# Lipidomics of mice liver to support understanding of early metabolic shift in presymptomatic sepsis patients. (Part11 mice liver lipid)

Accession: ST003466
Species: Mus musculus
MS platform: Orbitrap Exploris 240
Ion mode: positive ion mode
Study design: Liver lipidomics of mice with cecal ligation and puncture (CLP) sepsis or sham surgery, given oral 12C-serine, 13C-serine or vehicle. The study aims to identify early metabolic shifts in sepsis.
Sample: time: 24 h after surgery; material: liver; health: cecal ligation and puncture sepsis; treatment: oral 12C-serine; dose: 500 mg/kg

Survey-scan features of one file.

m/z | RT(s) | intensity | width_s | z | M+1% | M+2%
804.492 | 653 | 2.7e5 | 17 | - | - | -
699.479 | 653 | 2.6e5 | 9 | 1 | 55 | -
913.463 | 653 | 1.6e5 | 11 | - | - | -
1488.101 | 654 | 1.3e6 | 7 | 1 | 77 | 44
658.474 | 654 | 9.9e5 | 10 | 1 | 27 | -
788.518 | 654 | 8.8e5 | 12 | - | - | -
203.086 | 654 | 3.4e5 | 7 | - | - | -
1451.106 | 654 | 2.8e5 | 7 | 1 | 99 | 52
918.473 | 654 | 2.7e5 | 12 | 1 | 62 | -
763.527 | 654 | 2.5e5 | 10 | 2 | 74 | -
818.478 | 654 | 2.0e5 | 11 | - | - | -
745.645 | 654 | 1.9e5 | 8 | - | - | -
684.507 | 654 | 1.7e5 | 8 | - | - | -
817.643 | 655 | 6.9e5 | 10 | 1 | 55 | -
850.572 | 655 | 6.1e5 | 9 | - | - | -
236.168 | 655 | 3.5e5 | 12 | - | - | -
678.549 | 655 | 2.5e5 | 8 | - | - | -
896.569 | 655 | 2.3e5 | 13 | - | - | -
600.506 | 655 | 2.0e5 | 9 | - | - | -
798.062 | 655 | 1.8e5 | 9 | - | - | -
1301.945 | 655 | 1.6e5 | 7 | - | - | -
732.550 | 655 | 1.5e5 | 15 | - | - | -
828.505 | 655 | 8.2e5 | 12 | - | - | -
782.505 | 655 | 7.0e5 | 11 | - | - | -
850.489 | 655 | 6.6e5 | 12 | - | - | -
832.503 | 655 | 1.6e5 | 5 | - | - | -
704.516 | 655 | 1.4e5 | 12 | - | - | -
794.608 | 656 | 4.6e5 | 10 | 1 | 59 | -
789.523 | 656 | 3.9e5 | 12 | - | - | -
816.630 | 656 | 3.2e5 | 10 | - | - | -
859.600 | 656 | 1.9e5 | 9 | - | - | -
812.537 | 657 | 4.5e5 | 9 | - | - | -
912.456 | 657 | 3.1e5 | 12 | - | - | -
1046.202 | 657 | 2.8e5 | 27 | - | - | -
851.573 | 657 | 2.6e5 | 8 | - | - | -
856.507 | 657 | 1.7e5 | 12 | - | - | -
425.786 | 657 | 1.4e5 | 10 | - | - | -
902.444 | 657 | 1.4e5 | 14 | 1 | 76 | -
752.559 | 657 | 1.2e6 | 12 | 1 | 48 | 15
371.240 | 657 | 8.3e5 | 12 | 1 | 18 | -
771.572 | 657 | 6.9e5 | 13 | 1 | 31 | -
805.494 | 657 | 1.7e5 | 14 | - | - | -
734.572 | 657 | 1.6e5 | 13 | - | - | -
553.408 | 657 | 1.4e5 | 12 | - | - | -
1047.203 | 658 | 1.7e5 | 26 | 1 | 65 | -
394.316 | 658 | 1.4e5 | 13 | - | - | -
776.560 | 659 | 1.1e6 | 12 | 1 | 52 | -
689.511 | 659 | 1.4e5 | 9 | - | - | -
227.175 | 660 | 1.4e5 | 61 | - | - | -
684.555 | 661 | 1.4e5 | 13 | - | - | -
670.188 | 664 | 2.0e5 | 9 | - | - | -
282.905 | 668 | 3.3e5 | 150 | - | - | -
1044.204 | 668 | 2.5e5 | 28 | - | - | -
1045.205 | 669 | 2.7e5 | 28 | - | - | -
232.928 | 671 | 1.5e5 | 126 | - | - | -
800.617 | 671 | 1.0e6 | 20 | 1 | 49 | 14
806.569 | 672 | 3.5e5 | 12 | 1 | 52 | -
824.617 | 673 | 1.0e6 | 13 | 1 | 50 | 15
608.525 | 675 | 1.9e5 | 11 | 1 | 42 | -
613.481 | 676 | 1.7e5 | 11 | - | - | -
778.573 | 677 | 2.0e5 | 33 | 1 | 59 | -
834.220 | 682 | 1.5e6 | 10 | 1 | 77 | 73
710.572 | 682 | 1.9e5 | 12 | 1 | 58 | -
715.528 | 682 | 1.4e5 | 11 | - | - | -
862.252 | 683 | 1.9e5 | 11 | 1 | 80 | 70
601.480 | 686 | 1.4e5 | 11 | 1 | 33 | -
596.526 | 686 | 1.4e5 | 12 | 1 | 52 | -
772.621 | 690 | 1.7e5 | 19 | - | - | -
796.622 | 691 | 3.6e5 | 15 | - | - | -
782.569 | 693 | 7.2e5 | 15 | 1 | 49 | -
700.588 | 693 | 6.4e5 | 11 | 1 | 46 | -
714.603 | 693 | 2.5e5 | 11 | 1 | 43 | -
797.625 | 693 | 1.9e5 | 14 | - | - | -
999.636 | 694 | 2.4e5 | 12 | 1 | 65 | 44
686.572 | 694 | 1.4e6 | 11 | 1 | 48 | -
702.601 | 699 | 1.9e5 | 14 | 1 | 44 | -
660.555 | 700 | 1.4e6 | 13 | 1 | 42 | 13
665.510 | 700 | 8.0e5 | 15 | 1 | 47 | 12
681.483 | 701 | 6.4e5 | 17 | 1 | 44 | 15
688.586 | 701 | 5.4e5 | 11 | 1 | 45 | 12
664.458 | 702 | 3.7e5 | 15 | - | - | -
794.569 | 703 | 1.1e6 | 13 | 1 | 49 | 19
792.551 | 704 | 3.2e5 | 13 | 1 | 45 | -
1044.203 | 705 | 1.9e5 | 17 | 1 | 103 | 103
627.497 | 707 | 1.8e5 | 12 | - | - | -
689.512 | 708 | 1.8e6 | 15 | 1 | 48 | 13
726.603 | 708 | 3.7e5 | 14 | 1 | 53 | -
622.541 | 708 | 2.3e5 | 15 | - | - | -
705.486 | 709 | 1.4e6 | 15 | 1 | 50 | 18
712.588 | 709 | 8.0e5 | 15 | 1 | 53 | -
838.632 | 713 | 1.5e6 | 13 | 1 | 54 | 16
752.559 | 715 | 1.2e6 | 13 | 1 | 47 | 12
812.616 | 717 | 7.2e5 | 17 | 1 | 52 | -
781.620 | 719 | 2.5e5 | 13 | - | - | -
862.632 | 719 | 7.2e5 | 13 | 1 | 58 | -
807.635 | 720 | 4.0e5 | 13 | 1 | 52 | 16
772.621 | 721 | 1.6e5 | 17 | 1 | 52 | -
1013.268 | 722 | 1.4e5 | 11 | - | - | -
782.570 | 723 | 8.4e5 | 13 | 1 | 51 | 24
778.576 | 724 | 2.7e5 | 13 | - | - | -
1012.267 | 724 | 1.6e5 | 13 | - | - | -
984.236 | 725 | 3.7e5 | 13 | 1 | 97 | 90
1014.266 | 725 | 1.6e5 | 11 | 1 | 54 | 27
762.601 | 727 | 1.4e6 | 16 | 1 | 46 | 13
1044.204 | 733 | 2.1e5 | 11 | 1 | 80 | 78
740.265 | 733 | 1.4e5 | 11 | - | - | -
864.647 | 736 | 2.1e5 | 15 | 1 | 52 | -
214.918 | 746 | 2.6e5 | 151 | - | - | -
589.480 | 747 | 1.5e6 | 11 | 1 | 39 | 10
584.525 | 747 | 9.7e5 | 11 | 1 | 37 | -
605.454 | 747 | 9.3e5 | 11 | 1 | 40 | -
612.556 | 747 | 3.3e5 | 9 | 1 | 57 | -
626.572 | 748 | 2.0e5 | 9 | 1 | 51 | -
664.579 | 748 | 1.5e5 | 10 | - | - | -
313.274 | 749 | 1.7e5 | 8 | - | - | -
549.488 | 749 | 1.6e5 | 11 | - | - | -
607.458 | 749 | 1.5e5 | 11 | - | - | -
896.296 | 750 | 8.3e5 | 11 | 1 | 43 | -
676.588 | 750 | 5.5e5 | 11 | 1 | 51 | -
350.892 | 750 | 3.0e5 | 127 | - | - | -
873.573 | 750 | 2.1e5 | 14 | - | - | -
595.470 | 750 | 1.8e5 | 8 | 1 | 39 | -
923.329 | 750 | 1.5e5 | 9 | - | - | -
788.713 | 750 | 3.3e5 | 14 | - | - | -
826.572 | 750 | 3.2e5 | 11 | - | - | -
833.649 | 750 | 2.1e5 | 12 | 1 | 49 | -
791.626 | 751 | 1.3e6 | 14 | 1 | 16 | -
908.560 | 751 | 1.5e5 | 16 | - | - | -
202.078 | 752 | 9.5e5 | 16 | - | - | -
203.086 | 752 | 2.3e5 | 15 | - | - | -
690.603 | 752 | 1.5e5 | 10 | - | - | -
872.568 | 752 | 3.9e5 | 14 | - | - | -
878.587 | 752 | 2.1e5 | 13 | 1 | 56 | -
948.360 | 752 | 1.9e5 | 11 | 1 | 87 | 83
662.572 | 753 | 1.3e6 | 11 | 1 | 49 | -
758.570 | 753 | 3.9e5 | 17 | - | - | -
920.330 | 753 | 3.2e5 | 11 | - | - | -
921.332 | 753 | 3.2e5 | 10 | 1 | 71 | -
940.556 | 753 | 2.5e5 | 15 | 1 | 58 | -
785.653 | 754 | 9.4e5 | 15 | 1 | 49 | 19
811.101 | 754 | 1.6e5 | 12 | - | - | -
826.632 | 756 | 1.6e5 | 13 | - | - | -
686.572 | 756 | 5.7e5 | 12 | 1 | 49 | -
908.238 | 756 | 4.6e5 | 11 | 1 | 91 | -
707.501 | 756 | 3.4e5 | 12 | - | - | -
691.528 | 757 | 3.8e5 | 12 | - | - | -
910.238 | 758 | 4.0e5 | 11 | 1 | 59 | 32
714.603 | 758 | 2.6e5 | 11 | - | - | -
692.531 | 759 | 2.0e5 | 11 | 1 | 28 | -
689.591 | 762 | 2.9e5 | 16 | - | - | -
1043.299 | 762 | 1.6e5 | 13 | - | - | -
665.511 | 763 | 1.3e6 | 15 | 1 | 50 | -
661.559 | 763 | 8.6e5 | 15 | - | - | -
702.603 | 763 | 2.4e5 | 16 | 1 | 45 | 22
1040.299 | 764 | 3.2e5 | 11 | 1 | 90 | 87
681.485 | 764 | 1.0e6 | 17 | 1 | 46 | -
688.587 | 764 | 6.0e5 | 16 | - | - | -
1012.267 | 766 | 2.3e5 | 13 | 1 | 90 | -
796.585 | 766 | 9.7e5 | 14 | 1 | 51 | 19
718.295 | 766 | 3.0e5 | 13 | - | - | -
667.518 | 766 | 1.5e5 | 14 | - | - | -
631.470 | 767 | 1.5e6 | 12 | 1 | 39 | 12
638.572 | 767 | 6.9e5 | 11 | 1 | 42 | 12
652.588 | 767 | 3.5e5 | 12 | 1 | 40 | 14
770.569 | 769 | 2.9e5 | 13 | - | - | -
566.551 | 772 | 8.3e5 | 13 | 1 | 43 | -
820.584 | 772 | 2.3e5 | 14 | 1 | 55 | -
549.544 | 772 | 1.9e5 | 13 | 1 | 23 | -
418.880 | 772 | 1.4e5 | 121 | - | - | -
588.533 | 773 | 4.3e5 | 13 | 1 | 45 | -
639.640 | 773 | 2.4e5 | 13 | 1 | 51 | -
548.540 | 774 | 4.4e5 | 13 | - | - | -
838.632 | 774 | 1.0e6 | 21 | 1 | 53 | -
1012.267 | 780 | 2.8e5 | 9 | - | - | -
707.500 | 781 | 3.1e5 | 9 | - | - | -
1014.265 | 782 | 2.6e5 | 10 | 1 | 57 | 37
691.528 | 783 | 7.6e5 | 7 | 1 | 43 | -
986.236 | 783 | 7.4e5 | 11 | - | - | -
714.601 | 783 | 3.5e5 | 9 | 1 | 42 | -
988.234 | 783 | 2.9e5 | 8 | - | - | -
1013.268 | 783 | 2.2e5 | 9 | - | - | -
538.519 | 783 | 2.0e5 | 7 | - | - | -
1043.299 | 783 | 1.8e5 | 5 | - | - | -
543.340 | 783 | 1.7e5 | 4 | 2 | 52 | -
728.620 | 783 | 1.6e5 | 6 | 1 | 58 | -
587.367 | 783 | 1.5e5 | 5 | - | - | -
285.221 | 784 | 2.7e5 | 6 | - | - | -
1041.301 | 784 | 2.5e5 | 8 | - | - | -
686.572 | 784 | 9.2e5 | 8 | 1 | 49 | -
984.236 | 784 | 9.0e5 | 11 | - | - | -
778.911 | 784 | 3.1e5 | 3 | - | - | -
228.105 | 784 | 2.5e5 | 160 | - | - | -
1040.299 | 784 | 2.4e5 | 9 | - | - | -
592.566 | 784 | 2.2e5 | 6 | - | - | -
696.594 | 784 | 1.7e5 | 3 | - | - | -
910.238 | 784 | 1.6e5 | 5 | - | - | -
473.377 | 784 | 1.4e5 | 3 | - | - | -
745.454 | 785 | 7.8e5 | 7 | 1 | 46 | -
864.647 | 785 | 3.7e5 | 21 | - | - | -
1046.202 | 785 | 2.5e5 | 7 | - | - | -
611.608 | 785 | 2.4e5 | 8 | - | - | -
236.168 | 785 | 2.1e5 | 6 | - | - | -
892.541 | 785 | 1.9e5 | 10 | - | - | -
632.439 | 785 | 1.7e5 | 4 | - | - | -
658.510 | 785 | 1.7e5 | 4 | - | - | -
786.653 | 785 | 1.7e5 | 5 | - | - | -
667.606 | 786 | 9.6e5 | 6 | 1 | 30 | -
624.556 | 786 | 5.1e5 | 5 | 1 | 54 | -
673.454 | 786 | 3.9e5 | 5 | - | - | -
682.579 | 786 | 3.1e5 | 5 | - | - | -
263.237 | 786 | 2.6e5 | 5 | - | - | -
807.423 | 786 | 2.3e5 | 5 | - | - | -
533.280 | 786 | 2.0e5 | 7 | - | - | -
753.839 | 786 | 1.8e5 | 5 | - | - | -
908.241 | 786 | 1.7e5 | 5 | - | - | -
1067.542 | 786 | 1.7e5 | 6 | - | - | -
617.470 | 786 | 1.6e5 | 7 | - | - | -
337.274 | 786 | 1.6e6 | 5 | 1 | 24 | -
593.514 | 786 | 1.6e6 | 5 | 1 | 50 | -
677.466 | 786 | 1.5e6 | 6 | 1 | 33 | -
683.483 | 786 | 5.6e5 | 7 | 1 | 46 | -
848.515 | 786 | 3.2e5 | 5 | - | - | -
740.551 | 786 | 3.0e5 | 4 | - | - | -
700.473 | 786 | 2.6e5 | 6 | - | - | -
572.437 | 786 | 2.4e5 | 4 | - | - | -
856.627 | 786 | 2.3e5 | 5 | - | - | -
716.438 | 786 | 2.0e5 | 9 | - | - | -
632.508 | 786 | 2.0e5 | 5 | - | - | -
1053.784 | 786 | 1.9e5 | 6 | - | - | -
651.567 | 786 | 1.9e5 | 3 | - | - | -
793.916 | 786 | 1.8e5 | 5 | - | - | -
705.521 | 786 | 1.5e5 | 6 | - | - | -
335.279 | 786 | 1.5e5 | 7 | - | - | -
712.587 | 787 | 1.3e6 | 5 | 1 | 49 | -
1223.978 | 787 | 3.4e5 | 5 | - | - | -
654.549 | 787 | 2.9e5 | 4 | - | - | -
748.546 | 787 | 2.9e5 | 4 | - | - | -
361.366 | 787 | 2.8e5 | 7 | - | - | -
653.556 | 787 | 1.8e5 | 5 | - | - | -
758.224 | 788 | 6.8e5 | 15 | - | - | -
759.229 | 788 | 6.1e5 | 9 | - | - | -
717.544 | 788 | 5.5e5 | 6 | 1 | 62 | -
789.577 | 788 | 3.8e5 | 7 | - | - | -
721.530 | 788 | 3.4e5 | 6 | - | - | -
659.505 | 788 | 3.3e5 | 5 | - | - | -
440.358 | 788 | 2.5e5 | 11 | - | - | -
667.176 | 788 | 8.7e5 | 5 | 1 | 59 | 47
783.576 | 788 | 6.5e5 | 16 | - | - | -
769.066 | 788 | 5.2e5 | 10 | - | - | -
720.535 | 788 | 3.5e5 | 4 | - | - | -
846.230 | 788 | 2.9e5 | 3 | - | - | -
770.566 | 789 | 1.1e6 | 5 | - | - | -
757.226 | 789 | 6.9e5 | 3 | - | - | -
726.200 | 789 | 4.6e5 | 3 | - | - | -
779.246 | 789 | 4.1e5 | 4 | - | - | -
791.583 | 789 | 3.5e5 | 7 | - | - | -
710.518 | 789 | 3.1e5 | 6 | - | - | -
822.601 | 789 | 2.7e5 | 6 | - | - | -
840.650 | 790 | 1.3e6 | 6 | - | - | -
758.057 | 790 | 1.3e6 | 6 | - | - | -
869.646 | 790 | 5.6e5 | 20 | - | - | -
760.227 | 790 | 5.5e5 | 6 | - | - | -
778.618 | 790 | 5.3e5 | 3 | - | - | -
716.525 | 790 | 5.1e5 | 9 | - | - | -
768.133 | 790 | 3.6e5 | 3 | - | - | -
396.332 | 790 | 2.5e5 | 7 | - | - | -
762.560 | 790 | 9.0e5 | 8 | - | - | -
750.552 | 790 | 8.2e5 | 5 | - | - | -
714.524 | 790 | 8.1e5 | 5 | - | - | -
741.547 | 790 | 5.8e5 | 5 | - | - | -
822.034 | 790 | 5.4e5 | 5 | - | - | -
1082.303 | 790 | 5.3e5 | 8 | - | - | -
720.872 | 790 | 5.2e5 | 5 | - | - | -
757.638 | 790 | 5.0e5 | 4 | - | - | -
1099.317 | 790 | 5.0e5 | 3 | - | - | -
757.807 | 790 | 4.8e5 | 5 | - | - | -
704.518 | 790 | 4.0e5 | 9 | - | - | -
760.585 | 790 | 3.9e5 | 7 | - | - | -
784.243 | 790 | 3.4e5 | 6 | - | - | -
725.533 | 790 | 2.7e5 | 7 | - | - | -
722.528 | 791 | 1.7e6 | 66 | - | - | -
779.575 | 791 | 1.2e6 | 7 | 1 | 80 | 81
739.545 | 791 | 1.1e6 | 7 | - | - | -
810.844 | 791 | 1.1e6 | 5 | - | - | -
745.548 | 791 | 1.1e6 | 5 | - | - | -
789.078 | 791 | 8.0e5 | 7 | - | - | -
1094.237 | 791 | 7.9e5 | 3 | 1 | 65 | 76
776.574 | 791 | 7.0e5 | 10 | 2 | 85 | -
767.563 | 791 | 7.0e5 | 14 | - | - | -
765.063 | 791 | 6.9e5 | 7 | 2 | 82 | -
1014.261 | 791 | 6.7e5 | 6 | - | - | -
782.650 | 791 | 6.1e5 | 3 | - | - | -
809.093 | 791 | 6.0e5 | 10 | 2 | 89 | -
844.619 | 791 | 5.6e5 | 3 | - | - | -
933.693 | 791 | 5.5e5 | 8 | - | - | -
1012.266 | 791 | 5.3e5 | 3 | - | - | -
727.542 | 791 | 5.3e5 | 4 | - | - | -
739.886 | 791 | 5.1e5 | 7 | - | - | -
798.088 | 791 | 5.1e5 | 12 | - | - | -
804.632 | 791 | 4.6e5 | 3 | - | - | -
756.305 | 791 | 4.4e5 | 8 | 3 | 194 | -
570.457 | 791 | 4.2e5 | 13 | - | - | -
755.553 | 791 | 3.8e5 | 6 | - | - | -
556.442 | 791 | 3.6e5 | 7 | - | - | -
836.614 | 792 | 1.4e6 | 5 | 1 | 74 | -
203.086 | 792 | 1.2e6 | 5 | - | - | -
1113.333 | 792 | 1.2e6 | 5 | - | - | -
816.097 | 792 | 1.1e6 | 5 | 2 | 67 | -
753.054 | 792 | 1.1e6 | 5 | 2 | 57 | -
759.565 | 792 | 1.1e6 | 14 | 2 | 47 | -
285.221 | 792 | 9.1e5 | 5 | - | - | -
785.202 | 792 | 9.0e5 | 3 | - | - | -
805.592 | 792 | 8.3e5 | 7 | 1 | 65 | -
786.601 | 792 | 7.7e5 | 8 | - | - | -
820.602 | 792 | 7.4e5 | 6 | - | - | -
687.505 | 792 | 6.4e5 | 6 | - | - | -
752.558 | 792 | 6.1e5 | 12 | - | - | -
763.440 | 792 | 5.8e5 | 6 | - | - | -
888.650 | 792 | 5.7e5 | 13 | - | - | -
841.652 | 792 | 5.6e5 | 9 | - | - | -
1093.236 | 792 | 5.4e5 | 3 | - | - | -
796.461 | 792 | 5.0e5 | 7 | - | - | -
728.868 | 792 | 5.0e5 | 3 | - | - | -
1046.204 | 792 | 4.9e5 | 8 | - | - | -
614.484 | 792 | 4.4e5 | 10 | - | - | -
1067.788 | 792 | 4.4e5 | 8 | - | - | -
765.227 | 792 | 3.7e5 | 5 | 3 | 152 | -
768.941 | 792 | 3.5e5 | 12 | - | - | -
749.693 | 792 | 3.1e5 | 6 | - | - | -
662.571 | 792 | 1.7e6 | 5 | 1 | 61 | -
1040.302 | 792 | 1.7e6 | 4 | 1 | 89 | 107
339.289 | 792 | 1.6e6 | 5 | - | - | -
785.328 | 792 | 1.5e6 | 3 | - | - | -
703.482 | 792 | 1.4e6 | 5 | 1 | 43 | -
768.555 | 792 | 1.4e6 | 5 | 1 | 47 | -
743.548 | 792 | 1.1e6 | 11 | - | - | -
757.557 | 792 | 1.0e6 | 8 | - | - | -
788.955 | 792 | 8.8e5 | 10 | - | - | -
805.341 | 792 | 8.8e5 | 7 | - | - | -
771.468 | 792 | 8.5e5 | 3 | - | - | -
787.077 | 792 | 8.5e5 | 5 | - | - | -
761.436 | 792 | 8.2e5 | 4 | - | - | -
592.566 | 792 | 8.2e5 | 5 | - | - | -
726.821 | 792 | 7.4e5 | 5 | - | - | -
778.577 | 792 | 7.2e5 | 10 | 3 | 71 | -
834.613 | 792 | 7.1e5 | 11 | - | - | -
968.209 | 792 | 6.9e5 | 3 | - | - | -
838.110 | 792 | 6.1e5 | 4 | - | - | -
1044.203 | 792 | 5.7e5 | 9 | - | - | -
799.714 | 792 | 5.6e5 | 9 | - | - | -
827.607 | 792 | 5.2e5 | 6 | 1 | 79 | -
793.294 | 792 | 5.2e5 | 6 | - | - | -
701.523 | 792 | 5.0e5 | 11 | - | - | -
712.524 | 792 | 4.8e5 | 7 | - | - | -
626.234 | 792 | 4.4e5 | 4 | - | - | -
438.379 | 792 | 4.3e5 | 25 | - | - | -
789.246 | 792 | 4.0e5 | 6 | - | - | -
750.882 | 792 | 3.7e5 | 5 | - | - | -
484.384 | 792 | 3.5e5 | 11 | - | - | -
738.046 | 792 | 3.4e5 | 9 | - | - | -
774.568 | 793 | 9.3e5 | 9 | - | - | -
614.551 | 793 | 8.9e5 | 5 | - | - | -
786.827 | 793 | 8.0e5 | 3 | - | - | -
794.080 | 793 | 7.8e5 | 7 | 2 | 123 | -
650.572 | 793 | 7.5e5 | 4 | - | - | -
615.553 | 793 | 7.4e5 | 4 | - | - | -
792.832 | 793 | 7.3e5 | 7 | - | - | -
798.464 | 793 | 7.1e5 | 5 | - | - | -
816.223 | 793 | 6.5e5 | 11 | - | - | -
754.306 | 793 | 6.3e5 | 6 | - | - | -
731.037 | 793 | 5.9e5 | 7 | - | - | -
482.405 | 793 | 5.7e5 | 16 | - | - | -
785.077 | 793 | 5.6e5 | 9 | - | - | -
699.471 | 793 | 5.4e5 | 5 | - | - | -
733.542 | 793 | 5.1e5 | 9 | - | - | -
765.313 | 793 | 5.0e5 | 5 | - | - | -
875.650 | 793 | 4.9e5 | 5 | - | - | -
424.363 | 793 | 4.8e5 | 8 | - | - | -
798.262 | 793 | 4.6e5 | 7 | - | - | -
789.203 | 793 | 4.4e5 | 8 | - | - | -
526.432 | 793 | 4.3e5 | 21 | - | - | -
452.395 | 793 | 3.3e5 | 20 | - | - | -
618.582 | 794 | 1.6e6 | 5 | 1 | 51 | -
772.582 | 794 | 1.3e6 | 3 | - | - | -
799.589 | 794 | 1.1e6 | 4 | - | - | -
803.590 | 794 | 1.1e6 | 14 | - | - | -
811.097 | 794 | 1.0e6 | 4 | - | - | -
753.443 | 794 | 7.5e5 | 5 | - | - | -
785.460 | 794 | 6.7e5 | 12 | - | - | -
371.240 | 794 | 6.5e5 | 26 | - | - | -
794.457 | 794 | 6.5e5 | 4 | - | - | -
992.737 | 794 | 6.4e5 | 11 | - | - | -
806.847 | 794 | 6.4e5 | 8 | - | - | -
1204.779 | 794 | 6.1e5 | 3 | 1 | 73 | -
823.104 | 794 | 6.0e5 | 10 | - | - | -
812.598 | 794 | 5.5e5 | 10 | - | - | -
859.631 | 794 | 5.3e5 | 10 | - | - | -
600.571 | 794 | 5.2e5 | 4 | - | - | -
740.435 | 794 | 4.6e5 | 8 | - | - | -
763.563 | 794 | 1.1e6 | 5 | - | - | -
